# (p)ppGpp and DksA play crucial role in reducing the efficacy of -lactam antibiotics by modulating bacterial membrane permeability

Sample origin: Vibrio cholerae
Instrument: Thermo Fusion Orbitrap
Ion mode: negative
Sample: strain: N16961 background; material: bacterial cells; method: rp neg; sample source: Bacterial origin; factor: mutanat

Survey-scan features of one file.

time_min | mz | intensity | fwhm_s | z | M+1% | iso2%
7.22 | 213.0768 | 2.7e3 | 9 | - | - | -
7.25 | 212.9792 | 1.3e4 | 110 | - | - | -
7.25 | 178.9489 | 8.0e3 | 191 | - | - | -
7.25 | 215.0925 | 6.7e3 | 39 | - | - | -
7.28 | 131.0712 | 2.8e4 | 16 | - | - | -
7.28 | 113.9260 | 5.5e3 | 12 | - | - | -
7.28 | 236.9993 | 5.1e3 | 25 | - | - | -
7.28 | 181.9765 | 4.9e3 | 119 | - | - | -
7.28 | 177.0404 | 4.7e3 | 19 | - | - | -
7.28 | 174.8287 | 4.6e3 | 11 | - | - | -
7.28 | 417.8998 | 4.5e3 | 96 | - | - | -
7.28 | 234.9119 | 4.2e3 | 21 | - | - | -
7.28 | 548.8740 | 3.9e3 | 12 | - | - | -
7.28 | 100.0039 | 3.4e3 | 12 | - | - | -
7.31 | 372.2141 | 2.7e4 | 5 | - | - | -
7.31 | 326.9035 | 2.0e4 | 316 | - | - | -
7.31 | 167.0349 | 1.0e4 | 11 | - | - | -
7.31 | 181.9174 | 9.1e3 | 99 | - | - | -
7.31 | 187.0612 | 7.1e3 | 16 | - | - | -
7.31 | 248.8872 | 5.4e3 | 71 | - | - | -
7.31 | 243.9471 | 4.3e3 | 23 | - | - | -
7.34 | 378.1673 | 2.5e4 | 9 | - | - | -
7.34 | 90.9926 | 1.6e4 | 34 | - | - | -
7.34 | 114.9897 | 8.4e3 | 43 | - | - | -
7.34 | 267.0100 | 5.4e3 | 78 | - | - | -
7.34 | 201.8893 | 5.0e3 | 128 | - | - | -
7.34 | 367.9186 | 4.9e3 | 32 | - | - | -
7.34 | 392.8685 | 4.5e3 | 18 | - | - | -
7.34 | 184.9503 | 4.1e3 | 23 | - | - | -
7.34 | 218.9635 | 4.1e3 | 21 | - | - | -
7.34 | 146.9439 | 4.0e3 | 64 | - | - | -
7.34 | 349.9067 | 3.3e3 | 12 | - | - | -
7.37 | 148.9701 | 2.3e4 | 257 | - | - | -
7.37 | 231.9436 | 1.3e4 | 195 | - | - | -
7.37 | 251.0597 | 5.3e3 | 7 | - | - | -
7.37 | 193.0354 | 5.3e3 | 175 | - | - | -
7.37 | 553.8747 | 5.0e3 | 90 | - | - | -
7.37 | 507.8757 | 4.7e3 | 28 | - | - | -
7.40 | 91.0138 | 1.4e4 | 30 | - | - | -
7.40 | 146.9875 | 5.1e3 | 81 | - | - | -
7.40 | 547.8569 | 4.6e3 | 41 | - | - | -
7.40 | 617.2255 | 3.3e3 | 11 | - | - | -
7.43 | 328.2244 | 1.8e4 | 11 | - | - | -
7.43 | 524.8491 | 6.2e3 | 57 | - | - | -
7.43 | 195.8552 | 5.9e3 | 12 | - | - | -
7.43 | 249.9050 | 5.6e3 | 119 | - | - | -
7.43 | 485.8871 | 5.2e3 | 18 | - | - | -
7.43 | 162.9398 | 4.2e3 | 19 | - | - | -
7.43 | 413.8816 | 3.8e3 | 12 | - | - | -
7.43 | 115.0147 | 3.4e3 | 9 | - | - | -
7.43 | 141.0192 | 3.0e3 | 18 | - | - | -
7.46 | 411.8813 | 1.3e4 | 172 | - | - | -
7.46 | 90.9953 | 1.1e4 | 39 | - | - | -
7.46 | 173.5499 | 6.0e3 | 19 | - | - | -
7.46 | 232.9445 | 3.3e3 | 18 | - | - | -
7.49 | 300.1931 | 9.3e3 | 11 | - | - | -
7.49 | 315.8777 | 5.0e3 | 48 | - | - | -
7.49 | 272.9122 | 4.0e3 | 32 | - | - | -
7.52 | 134.0471 | 3.2e4 | 130 | - | - | -
7.52 | 150.9987 | 4.5e3 | 25 | - | - | -
7.52 | 381.8681 | 4.2e3 | 94 | - | - | -
7.52 | 644.8514 | 3.8e3 | 21 | - | - | -
7.52 | 269.2124 | 3.2e3 | 16 | - | - | -
7.55 | 140.9860 | 1.6e4 | 305 | - | - | -
7.55 | 175.9594 | 1.2e4 | 193 | - | - | -
7.55 | 280.9385 | 7.6e3 | 101 | - | - | -
7.55 | 673.8753 | 5.0e3 | 23 | - | - | -
7.55 | 615.8445 | 3.9e3 | 16 | - | - | -
7.55 | 159.9818 | 3.8e3 | 18 | - | - | -
7.58 | 149.0242 | 4.8e3 | 39 | - | - | -
7.58 | 452.8501 | 4.0e3 | 23 | - | - | -
7.58 | 640.8402 | 4.0e3 | 12 | - | - | -
7.58 | 221.9030 | 3.9e3 | 11 | - | - | -
7.61 | 90.9932 | 1.9e4 | 9 | - | - | -
7.61 | 340.2244 | 1.5e4 | 9 | - | - | -
7.61 | 229.9373 | 3.9e3 | 16 | - | - | -
7.64 | 128.9594 | 2.7e4 | 105 | - | - | -
7.64 | 91.0141 | 1.5e4 | 25 | - | - | -
7.64 | 113.0606 | 6.5e3 | 53 | - | - | -
7.64 | 264.9917 | 6.0e3 | 27 | - | - | -
7.64 | 385.9389 | 4.0e3 | 11 | - | - | -
7.67 | 182.9886 | 3.3e4 | 64 | - | - | -
7.67 | 179.0349 | 9.2e3 | 30 | - | - | -
7.67 | 174.8282 | 4.6e3 | 27 | - | - | -
7.70 | 461.8813 | 4.7e3 | 34 | - | - | -
7.70 | 197.0819 | 3.9e3 | 14 | - | - | -
7.70 | 117.9189 | 3.4e3 | 11 | - | - | -
7.73 | 191.0137 | 9.2e3 | 67 | - | - | -
7.73 | 164.0352 | 8.8e3 | 7 | - | - | -
7.73 | 476.8744 | 5.4e3 | 14 | - | - | -
7.73 | 200.9978 | 5.1e3 | 80 | - | - | -
7.73 | 349.9123 | 5.1e3 | 149 | - | - | -
7.73 | 424.9116 | 4.8e3 | 41 | - | - | -
7.73 | 252.9941 | 4.4e3 | 16 | - | - | -
7.73 | 306.0221 | 4.2e3 | 12 | - | - | -
7.75 | 350.9285 | 1.7e4 | 161 | - | - | -
7.75 | 233.0017 | 8.8e3 | 25 | - | - | -
7.75 | 299.0162 | 6.8e3 | 78 | - | - | -
7.75 | 76.9878 | 5.3e3 | 39 | - | - | -
7.75 | 290.9712 | 5.1e3 | 12 | - | - | -
7.75 | 233.8612 | 4.6e3 | 25 | - | - | -
7.75 | 589.8423 | 4.0e3 | 43 | - | - | -
7.75 | 322.8932 | 3.4e3 | 21 | - | - | -
7.78 | 154.9741 | 2.9e4 | 199 | - | - | -
7.78 | 138.0195 | 2.6e4 | 18 | - | - | -
7.78 | 358.1986 | 2.5e4 | 9 | - | - | -
7.78 | 195.0638 | 1.8e4 | 7 | - | - | -
7.78 | 219.0307 | 1.3e4 | 11 | - | - | -
7.78 | 340.8996 | 1.0e4 | 131 | - | - | -
7.78 | 171.1026 | 7.0e3 | 94 | - | - | -
7.78 | 260.0046 | 7.0e3 | 46 | - | - | -
7.78 | 245.9844 | 6.7e3 | 44 | - | - | -
7.78 | 114.0194 | 4.1e3 | 14 | - | - | -
7.78 | 245.8932 | 4.1e3 | 9 | - | - | -
7.78 | 330.8993 | 3.8e3 | 48 | - | - | -
7.81 | 514.3250 | 1.9e4 | 7 | - | - | -
7.81 | 228.9941 | 1.2e4 | 60 | - | - | -
7.81 | 285.0006 | 1.0e4 | 62 | - | - | -
7.81 | 199.0434 | 1.0e4 | 7 | - | - | -
7.81 | 479.8691 | 8.0e3 | 62 | - | - | -
7.81 | 401.8525 | 5.5e3 | 46 | - | - | -
7.81 | 536.8844 | 4.6e3 | 25 | - | - | -
7.81 | 215.0925 | 4.0e3 | 7 | - | - | -
7.81 | 261.0001 | 3.9e3 | 16 | - | - | -
7.81 | 169.0506 | 3.3e3 | 9 | - | - | -
7.84 | 157.0869 | 1.2e4 | 39 | - | - | -
7.84 | 204.9567 | 1.0e4 | 138 | - | - | -
7.84 | 332.9221 | 8.3e3 | 140 | - | - | -
7.84 | 178.9937 | 5.7e3 | 39 | - | - | -
7.84 | 159.9862 | 5.2e3 | 9 | - | - | -
7.84 | 124.0402 | 4.6e3 | 46 | - | - | -
7.84 | 198.9316 | 4.2e3 | 7 | - | - | -
7.87 | 188.9980 | 9.5e3 | 89 | - | - | -
7.87 | 344.9115 | 6.9e3 | 19 | - | - | -
7.87 | 284.9249 | 6.5e3 | 46 | - | - | -
7.87 | 91.2350 | 5.8e3 | 12 | - | - | -
7.87 | 548.8738 | 4.0e3 | 27 | - | - | -
7.87 | 238.9371 | 3.9e3 | 9 | - | - | -
7.90 | 277.9907 | 6.5e3 | 21 | - | - | -
7.90 | 576.8640 | 5.9e3 | 73 | - | - | -
7.90 | 281.0056 | 4.7e3 | 35 | - | - | -
7.93 | 196.9843 | 1.0e4 | 55 | - | - | -
7.93 | 127.0763 | 9.1e3 | 16 | - | - | -
7.93 | 530.8665 | 8.3e3 | 92 | - | - | -
7.93 | 243.9471 | 6.5e3 | 25 | - | - | -
7.93 | 447.9187 | 6.2e3 | 94 | - | - | -
7.93 | 248.8872 | 5.3e3 | 14 | - | - | -
7.93 | 421.8838 | 5.1e3 | 19 | - | - | -
7.93 | 218.9824 | 4.8e3 | 23 | - | - | -
7.93 | 182.8966 | 4.6e3 | 19 | - | - | -
7.93 | 592.8373 | 4.5e3 | 9 | - | - | -
7.96 | 198.9999 | 1.6e4 | 28 | - | - | -
7.96 | 317.0069 | 1.1e4 | 92 | - | - | -
7.96 | 242.9898 | 7.8e3 | 57 | - | - | -
7.96 | 212.9982 | 6.2e3 | 11 | - | - | -
7.96 | 382.9987 | 5.8e3 | 18 | - | - | -
7.96 | 276.9240 | 5.6e3 | 126 | - | - | -
7.96 | 150.9987 | 4.1e3 | 16 | - | - | -
7.99 | 269.1033 | 2.5e4 | 11 | - | - | -
7.99 | 269.0056 | 1.1e4 | 90 | - | - | -
7.99 | 168.0301 | 1.0e4 | 23 | - | - | -
7.99 | 372.9943 | 5.5e3 | 35 | - | - | -
7.99 | 547.8567 | 5.3e3 | 25 | - | - | -
7.99 | 348.8595 | 4.2e3 | 25 | - | - | -
8.02 | 233.0043 | 7.1e3 | 35 | - | - | -
8.02 | 468.8970 | 5.4e3 | 174 | - | - | -
8.02 | 169.0081 | 5.3e3 | 11 | - | - | -
8.02 | 456.8615 | 5.0e3 | 34 | - | - | -
8.05 | 91.0143 | 1.4e4 | 43 | - | - | -
8.05 | 392.1831 | 1.2e4 | 18 | - | - | -
8.05 | 146.9875 | 6.3e3 | 28 | - | - | -
8.05 | 151.0399 | 5.8e3 | 9 | - | - | -
8.08 | 286.9963 | 2.1e4 | 69 | - | - | -
8.08 | 216.9930 | 1.6e4 | 16 | - | - | -
8.08 | 236.9793 | 1.6e4 | 18 | - | - | -
8.08 | 208.9366 | 1.4e4 | 199 | - | - | -
8.08 | 152.9968 | 1.3e4 | 18 | - | - | -
8.08 | 667.8589 | 5.3e3 | 14 | - | - | -
8.08 | 325.9884 | 5.1e3 | 25 | - | - | -
8.08 | 420.8998 | 3.7e3 | 35 | - | - | -
8.11 | 485.2044 | 2.8e4 | 7 | 1 | 33 | -
8.11 | 121.0293 | 2.4e4 | 106 | - | - | -
8.11 | 223.0200 | 2.0e4 | 46 | - | - | -
8.11 | 173.0031 | 1.1e4 | 44 | - | - | -
8.11 | 185.0819 | 9.2e3 | 99 | - | - | -
8.11 | 159.0073 | 8.3e3 | 71 | - | - | -
8.11 | 372.9017 | 7.4e3 | 82 | - | - | -
8.11 | 204.9246 | 6.7e3 | 126 | - | - | -
8.14 | 333.1113 | 3.4e4 | 12 | - | - | -
8.14 | 183.0050 | 1.5e4 | 7 | - | - | -
8.14 | 153.0556 | 1.3e4 | 7 | - | - | -
8.14 | 254.9899 | 1.1e4 | 78 | - | - | -
8.14 | 264.9346 | 7.4e3 | 115 | - | - | -
8.14 | 375.9851 | 6.8e3 | 25 | - | - | -
8.14 | 480.8863 | 5.9e3 | 83 | - | - | -
8.14 | 159.1025 | 5.7e3 | 23 | - | - | -
8.14 | 360.9746 | 5.3e3 | 32 | - | - | -
8.17 | 211.0000 | 2.6e4 | 67 | - | - | -
8.17 | 292.0064 | 1.2e4 | 64 | - | - | -
8.17 | 90.9933 | 1.1e4 | 32 | - | - | -
8.17 | 221.0044 | 1.1e4 | 60 | - | - | -
8.17 | 219.0051 | 8.6e3 | 37 | - | - | -
8.17 | 172.9578 | 6.9e3 | 147 | - | - | -
8.17 | 302.8993 | 6.1e3 | 53 | - | - | -
8.17 | 193.0506 | 4.9e3 | 11 | - | - | -
8.20 | 193.0093 | 8.5e3 | 39 | - | - | -
8.20 | 412.8990 | 7.7e3 | 119 | - | - | -
8.20 | 329.0068 | 6.4e3 | 30 | - | - | -
8.20 | 205.0294 | 6.3e3 | 80 | - | - | -
8.20 | 500.8532 | 5.5e3 | 9 | - | - | -
8.20 | 646.8565 | 5.4e3 | 16 | - | - | -
8.20 | 128.9496 | 4.9e3 | 19 | - | - | -
8.23 | 317.1145 | 1.5e4 | 12 | - | - | -
8.23 | 238.0722 | 1.4e4 | 12 | - | - | -
8.23 | 257.0055 | 1.1e4 | 51 | - | - | -
8.23 | 162.9987 | 9.8e3 | 82 | - | - | -
8.23 | 364.8779 | 9.5e3 | 39 | - | - | -
8.23 | 224.9793 | 6.2e3 | 51 | - | - | -
8.23 | 236.9993 | 6.1e3 | 44 | - | - | -
8.23 | 228.9636 | 6.1e3 | 124 | - | - | -
8.23 | 227.9668 | 5.7e3 | 69 | - | - | -
8.26 | 207.0050 | 1.3e4 | 75 | - | - | -
8.26 | 213.0156 | 9.1e3 | 34 | - | - | -
8.26 | 237.0357 | 7.9e3 | 35 | - | - | -
8.26 | 198.9227 | 7.6e3 | 87 | - | - | -
8.26 | 155.0097 | 6.9e3 | 94 | - | - | -
8.26 | 348.2395 | 6.6e3 | 12 | - | - | -
8.26 | 214.9534 | 5.8e3 | 120 | - | - | -
8.26 | 187.9344 | 5.2e3 | 73 | - | - | -
8.26 | 286.9762 | 4.2e3 | 7 | - | - | -
8.29 | 291.9864 | 1.1e4 | 23 | - | - | -
8.29 | 302.9912 | 9.2e3 | 69 | - | - | -
8.29 | 486.9034 | 8.3e3 | 89 | - | - | -
8.29 | 154.9327 | 5.6e3 | 90 | - | - | -
8.32 | 90.9927 | 1.7e4 | 66 | - | - | -
8.32 | 463.8962 | 1.7e4 | 145 | - | - | -
8.32 | 400.9096 | 7.4e3 | 105 | - | - | -
8.32 | 321.9969 | 6.9e3 | 25 | - | - | -
8.32 | 248.0045 | 6.6e3 | 12 | - | - | -
8.32 | 315.8776 | 6.3e3 | 14 | - | - | -
8.35 | 170.9874 | 1.5e4 | 51 | - | - | -
8.35 | 334.9976 | 1.3e4 | 83 | - | - | -
8.35 | 282.9780 | 1.0e4 | 20 | - | - | -
8.35 | 230.9889 | 1.0e4 | 25 | - | - | -
8.35 | 248.9994 | 8.0e3 | 39 | - | - | -
8.35 | 239.0113 | 7.7e3 | 25 | - | - | -
8.37 | 224.9957 | 3.6e4 | 46 | - | - | -
8.37 | 309.9969 | 3.4e4 | 23 | - | - | -
8.37 | 121.9439 | 3.4e4 | 208 | - | - | -
8.37 | 293.0068 | 3.0e4 | 23 | - | - | -
8.37 | 159.9792 | 1.5e4 | 257 | - | - | -
8.37 | 261.0167 | 1.3e4 | 28 | - | - | -
8.37 | 437.0068 | 8.4e3 | 30 | - | - | -
8.37 | 422.9911 | 8.2e3 | 21 | - | - | -
8.37 | 257.9191 | 7.6e3 | 82 | - | - | -
8.40 | 206.9886 | 3.5e4 | 20 | - | - | -
8.40 | 304.9868 | 3.2e4 | 44 | - | - | -
8.40 | 319.0025 | 2.6e4 | 67 | - | - | -
8.40 | 208.9843 | 2.2e4 | 25 | - | - | -
8.40 | 319.0387 | 1.8e4 | 59 | - | - | -
8.40 | 277.9951 | 1.1e4 | 43 | - | - | -
8.40 | 605.8882 | 1.0e4 | 105 | - | - | -
8.40 | 90.9944 | 1.0e4 | 41 | - | - | -
8.40 | 453.8675 | 8.2e3 | 48 | - | - | -
8.40 | 408.8872 | 7.6e3 | 76 | - | - | -
8.40 | 225.0156 | 7.2e3 | 34 | - | - | -
8.40 | 498.9161 | 6.9e3 | 50 | - | - | -
8.40 | 324.0125 | 6.8e3 | 39 | - | - | -
8.40 | 307.0224 | 6.4e3 | 14 | - | - | -
8.40 | 328.9869 | 5.6e3 | 18 | - | - | -
8.43 | 171.1026 | 3.3e4 | 7 | - | - | -
8.43 | 268.9852 | 3.1e4 | 34 | - | - | -
8.43 | 204.9894 | 2.0e4 | 34 | - | - | -
8.43 | 304.9141 | 1.1e4 | 96 | - | - | -
8.43 | 350.2551 | 8.8e3 | 16 | - | - | -
8.43 | 235.0200 | 6.6e3 | 18 | - | - | -
8.46 | 289.0119 | 1.0e4 | 66 | - | - | -
8.46 | 354.0030 | 9.7e3 | 48 | - | - | -
8.46 | 154.9924 | 8.8e3 | 34 | - | - | -
8.46 | 521.8549 | 7.3e3 | 59 | - | - | -
8.46 | 576.8639 | 7.0e3 | 25 | - | - | -
8.49 | 255.0263 | 2.2e4 | 44 | - | - | -
8.49 | 186.9988 | 1.8e4 | 34 | - | - | -
8.49 | 227.0113 | 1.7e4 | 48 | - | - | -
8.49 | 272.9805 | 1.3e4 | 32 | - | - | -
8.49 | 325.9882 | 1.1e4 | 21 | - | - | -
8.49 | 337.0132 | 9.3e3 | 23 | - | - | -
8.49 | 345.0182 | 8.9e3 | 51 | - | - | -
8.49 | 303.0275 | 8.2e3 | 14 | - | - | -
8.49 | 508.8766 | 7.8e3 | 78 | - | - | -
8.49 | 370.8867 | 7.3e3 | 138 | - | - | -
8.49 | 283.0213 | 7.3e3 | 37 | - | - | -
8.49 | 331.0225 | 7.0e3 | 69 | - | - | -
8.52 | 395.9088 | 2.4e4 | 158 | - | - | -
8.52 | 327.9213 | 2.2e4 | 160 | - | - | -
8.52 | 360.2394 | 1.1e4 | 9 | - | - | -
8.52 | 440.8893 | 9.2e3 | 66 | - | - | -
8.52 | 599.8712 | 8.5e3 | 99 | - | - | -
8.52 | 454.9975 | 8.1e3 | 14 | - | - | -
8.52 | 142.9924 | 7.8e3 | 74 | - | - | -
8.52 | 317.8925 | 7.7e3 | 90 | - | - | -
8.52 | 216.9895 | 6.1e3 | 16 | - | - | -
8.52 | 447.0107 | 5.6e3 | 11 | - | - | -
8.55 | 274.9962 | 2.4e4 | 35 | - | - | -
8.55 | 394.8910 | 2.3e4 | 263 | - | - | -
8.55 | 307.0026 | 2.0e4 | 37 | - | - | -
8.55 | 333.0183 | 2.0e4 | 69 | - | - | -
8.55 | 582.8811 | 1.8e4 | 115 | - | - | -
8.55 | 321.0183 | 1.6e4 | 53 | - | - | -
8.55 | 232.9148 | 1.5e4 | 147 | - | - | -
8.55 | 352.9122 | 1.2e4 | 71 | - | - | -
8.55 | 384.8623 | 1.0e4 | 138 | - | - | -
8.55 | 393.8940 | 9.9e3 | 67 | - | - | -
8.55 | 315.0276 | 8.9e3 | 59 | - | - | -
8.58 | 306.9823 | 3.4e4 | 28 | - | - | -
8.58 | 446.9060 | 3.2e4 | 142 | - | - | -
8.58 | 190.9937 | 2.2e4 | 39 | - | - | -
8.58 | 130.9835 | 1.7e4 | 294 | - | - | -
8.58 | 301.0121 | 1.6e4 | 64 | - | - | -
8.58 | 205.0094 | 1.3e4 | 71 | - | - | -
8.58 | 94.9249 | 1.1e4 | 69 | - | - | -
8.58 | 251.0114 | 1.1e4 | 59 | - | - | -
8.58 | 281.0057 | 8.8e3 | 35 | - | - | -
8.58 | 554.8909 | 8.5e3 | 51 | - | - | -
8.58 | 393.9757 | 8.0e3 | 20 | - | - | -
8.58 | 386.0092 | 7.9e3 | 20 | - | - | -
8.58 | 317.9515 | 7.9e3 | 69 | - | - | -
8.58 | 362.8755 | 6.8e3 | 16 | - | - | -
8.61 | 259.9339 | 3.1e4 | 222 | - | - | -
8.61 | 300.9917 | 3.0e4 | 30 | - | - | -
8.61 | 174.9987 | 1.6e4 | 18 | - | - | -
8.61 | 212.9793 | 7.8e3 | 11 | - | - | -
8.61 | 248.9793 | 7.2e3 | 30 | - | - | -
8.61 | 227.9667 | 6.8e3 | 12 | - | - | -
8.64 | 257.0019 | 2.2e4 | 37 | - | - | -
8.64 | 317.0230 | 1.5e4 | 66 | - | - | -
8.64 | 287.0325 | 1.4e4 | 75 | - | - | -
8.64 | 195.0050 | 1.4e4 | 21 | - | - | -
8.64 | 531.8837 | 1.3e4 | 96 | - | - | -
8.64 | 166.9243 | 1.0e4 | 191 | - | - | -
8.64 | 393.0194 | 8.6e3 | 41 | - | - | -
8.64 | 260.9164 | 8.2e3 | 16 | - | - | -
8.64 | 381.8681 | 7.1e3 | 14 | - | - | -
8.64 | 277.0088 | 6.8e3 | 39 | - | - | -
8.67 | 223.0000 | 3.3e4 | 48 | - | - | -
8.67 | 174.0019 | 2.7e4 | 164 | - | - | -
8.67 | 152.0352 | 1.7e4 | 9 | - | - | -
8.67 | 300.9024 | 1.5e4 | 121 | - | - | -
8.67 | 241.0391 | 1.4e4 | 14 | - | - | -
8.67 | 253.0106 | 1.3e4 | 55 | - | - | -
8.67 | 233.0044 | 1.3e4 | 55 | - | - | -
8.67 | 346.9975 | 1.0e4 | 37 | - | - | -
8.67 | 224.9992 | 9.8e3 | 90 | - | - | -
8.67 | 385.8800 | 9.7e3 | 101 | - | - | -
8.67 | 309.0143 | 9.3e3 | 27 | - | - | -
8.67 | 249.0157 | 9.1e3 | 34 | - | - | -
8.67 | 313.8807 | 8.1e3 | 64 | - | - | -
8.67 | 343.9788 | 8.1e3 | 7 | - | - | -
8.70 | 242.9862 | 3.6e4 | 28 | - | - | -
8.70 | 383.0152 | 3.0e4 | 48 | - | - | -
8.70 | 236.9957 | 2.1e4 | 46 | - | - | -
8.70 | 365.0246 | 2.0e4 | 55 | - | - | -
8.70 | 263.0122 | 1.9e4 | 21 | - | - | -
8.70 | 278.9912 | 1.5e4 | 12 | - | - | -
8.70 | 265.0108 | 1.4e4 | 48 | - | - | -
8.70 | 223.0284 | 1.3e4 | 18 | - | - | -
8.73 | 286.9762 | 2.9e4 | 12 | - | - | -
8.73 | 289.0080 | 2.8e4 | 59 | - | - | -
8.73 | 324.9931 | 2.5e4 | 52 | - | - | -
8.73 | 252.9907 | 2.4e4 | 53 | - | - | -
8.73 | 294.9987 | 2.3e4 | 11 | - | - | -
8.73 | 215.9218 | 2.1e4 | 107 | - | - | -
8.73 | 391.8970 | 2.0e4 | 115 | - | - | -
8.73 | 243.9563 | 1.6e4 | 154 | - | - | -
8.73 | 312.9916 | 1.5e4 | 23 | - | - | -
8.73 | 271.0175 | 1.3e4 | 55 | - | - | -
8.73 | 371.9934 | 9.9e3 | 34 | - | - | -
8.73 | 425.0256 | 7.7e3 | 9 | - | - | -
8.76 | 339.0088 | 3.1e4 | 44 | - | - | -
8.76 | 369.0355 | 3.1e4 | 50 | - | - | -
8.76 | 260.9967 | 2.8e4 | 37 | - | - | -
8.76 | 311.0133 | 2.7e4 | 28 | - | - | -
8.76 | 327.0049 | 2.0e4 | 36 | - | - | -
8.76 | 202.9937 | 2.0e4 | 53 | - | - | -
8.76 | 543.2133 | 1.5e4 | 64 | - | - | -
8.76 | 170.9442 | 1.4e4 | 105 | - | - | -
8.76 | 285.0169 | 1.3e4 | 67 | - | - | -
8.76 | 235.0001 | 1.3e4 | 62 | - | - | -
8.76 | 269.0219 | 1.3e4 | 41 | - | - | -
8.76 | 325.9065 | 1.0e4 | 82 | - | - | -
8.76 | 650.8686 | 9.9e3 | 50 | - | - | -
8.76 | 162.9987 | 8.9e3 | 11 | - | - | -
8.76 | 309.9771 | 8.6e3 | 9 | - | - | -
8.79 | 292.9869 | 3.4e4 | 34 | - | - | -
8.79 | 164.9272 | 3.3e4 | 282 | - | - | -
8.79 | 269.0020 | 2.3e4 | 55 | - | - | -
8.79 | 267.0063 | 2.0e4 | 52 | - | - | -
8.79 | 537.9006 | 1.6e4 | 126 | - | - | -
8.79 | 300.9686 | 1.3e4 | 11 | - | - | -
8.79 | 375.9851 | 1.3e4 | 37 | - | - | -
